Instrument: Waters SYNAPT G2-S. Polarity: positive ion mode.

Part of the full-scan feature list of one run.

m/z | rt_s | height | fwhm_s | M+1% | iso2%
99.953 | 878 | 3.4e2 | 13 | - | -
161.006 | 878 | 3.1e2 | 9 | - | -
96.965 | 878 | 2.9e2 | 9 | - | -
70.984 | 878 | 2.3e2 | 10 | - | -
116.968 | 880 | 3.8e2 | 9 | - | -
68.987 | 880 | 2.3e2 | 16 | - | -
135.964 | 880 | 2.0e2 | 13 | - | -
165.986 | 881 | 4.2e2 | 4 | - | -
218.866 | 881 | 3.8e2 | 4 | - | -
177.110 | 881 | 3.7e2 | 9 | - | -
178.130 | 881 | 3.6e2 | 15 | - | -
127.972 | 881 | 2.4e2 | 10 | - | -
392.166 | 881 | 1.6e2 | 13 | - | -
125.958 | 884 | 3.3e2 | 12 | - | -
218.150 | 885 | 1.6e2 | 12 | - | -
113.934 | 893 | 1.2e2 | 12 | - | -
